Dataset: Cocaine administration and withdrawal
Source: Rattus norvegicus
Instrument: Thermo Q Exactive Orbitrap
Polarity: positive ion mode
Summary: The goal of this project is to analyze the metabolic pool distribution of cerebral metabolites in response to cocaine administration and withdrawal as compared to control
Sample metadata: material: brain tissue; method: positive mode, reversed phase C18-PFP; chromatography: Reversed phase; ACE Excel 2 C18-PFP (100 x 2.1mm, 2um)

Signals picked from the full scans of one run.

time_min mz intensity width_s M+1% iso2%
3.28 933.1 4.6e4 5 87 -
3.28 352.2 4.5e4 3 - -
3.29 847.4 1.4e5 2 - -
3.29 574.1 6.9e4 1 - -
3.29 839.9 6.6e4 6 - -
3.29 303.3 6.5e4 2 - -
3.29 903.5 4.9e4 4 - -
3.29 822.8 4.7e4 6 - -
3.29 801.7 4.2e4 7 - -
3.29 710.4 4.1e4 5 - -
3.29 693.3 4.1e4 3 - -
3.29 731.1 3.9e4 2 - -
3.29 218.2 9.5e4 2 - -
3.29 833.8 8.5e4 3 - -
3.29 842.4 6.2e4 2 - -
3.29 936.4 4.2e4 5 - -
3.29 760.4 4.1e4 9 - -
3.30 919.2 1.1e5 3 64 -
3.30 706.8 8.1e4 4 - -
3.30 618.7 5.6e4 3 - -
3.30 846.2 5.5e4 4 - -
3.30 989.5 5.0e4 3 - -
3.30 839.1 4.7e4 7 - -
3.30 731.9 4.1e4 7 - -
3.31 697.3 1.3e5 2 - -
3.31 865.6 1.2e5 3 - -
3.31 823.8 9.6e4 2 71 -
3.31 975.0 9.3e4 2 - -
3.31 968.8 7.7e4 2 73 -
3.31 763.7 7.7e4 4 - -
3.31 916.9 7.6e4 6 - -
3.31 951.3 7.3e4 2 - -
3.31 856.0 6.7e4 3 52 -
3.31 702.6 6.7e4 2 - -
3.31 718.8 5.2e4 1 - -
3.31 943.5 4.9e4 3 - -
3.31 880.6 4.8e4 2 - -
3.31 894.5 4.6e4 9 - -
3.31 989.0 4.6e4 7 - -
3.31 998.1 4.2e4 10 - -
3.31 602.2 4.1e4 2 - -
3.31 793.6 4.0e4 4 - -
3.31 927.5 3.9e4 6 - -
3.31 865.9 8.4e4 5 - -
3.31 921.4 7.0e4 4 - -
3.31 278.1 6.2e4 3 - -
3.31 778.5 5.0e4 4 - -
3.31 712.6 4.4e4 6 - -
3.31 728.3 4.4e4 2 - -
3.31 772.5 4.3e4 2 - -
3.31 462.4 4.2e4 2 - -
3.31 884.4 4.0e4 4 - -
3.31 393.4 4.0e4 3 - -
3.32 745.5 1.3e5 1 - -
3.32 937.7 1.1e5 3 37 -
3.32 939.8 5.7e4 4 59 -
3.32 820.8 5.7e4 5 - -
3.32 743.6 4.5e4 7 - -
3.32 849.2 4.4e4 7 - -
3.33 703.9 1.5e5 3 - -
3.33 794.8 1.4e5 3 - -
3.33 150.2 1.3e5 3 - -
3.33 280.2 7.0e4 3 30 -
3.33 214.0 6.3e4 4 - -
3.33 993.4 5.8e4 4 - -
3.34 764.3 1.4e5 5 - -
3.34 701.4 8.3e4 3 65 -
3.34 265.2 6.0e4 2 - -
3.34 846.8 5.6e4 3 - -
3.34 961.6 4.1e4 4 - -
3.34 876.5 1.5e5 3 - -
3.34 197.1 1.0e5 4 - -
3.34 684.0 8.4e4 5 - -
3.34 689.8 5.9e4 4 - -
3.34 773.2 5.5e4 2 - -
3.34 920.6 4.4e4 2 - -
3.34 983.9 4.2e4 3 - -
3.34 768.9 4.1e4 7 - -
3.34 971.5 4.0e4 4 - -
3.35 787.2 1.2e5 4 - -
3.35 763.3 9.1e4 3 - -
3.35 911.4 6.5e4 4 - -
3.35 788.6 6.0e4 6 - -
3.35 562.6 5.8e4 3 - -
3.35 690.1 4.8e4 3 - -
3.35 738.2 4.4e4 8 - -
3.35 815.7 4.4e4 2 - -
3.35 925.7 4.0e4 6 - -
3.35 898.6 3.9e4 3 - -
3.36 707.4 1.3e5 5 - -
3.36 753.0 1.1e5 2 48 -
3.36 791.4 1.0e5 3 - -
3.36 740.7 7.9e4 3 - -
3.36 837.6 6.9e4 6 80 -
3.36 983.5 6.7e4 5 - -
3.36 885.5 6.3e4 4 - -
3.36 851.7 6.2e4 3 - -
3.36 685.4 5.7e4 2 71 -
3.36 882.3 5.7e4 8 - -
3.36 965.2 5.3e4 5 - -
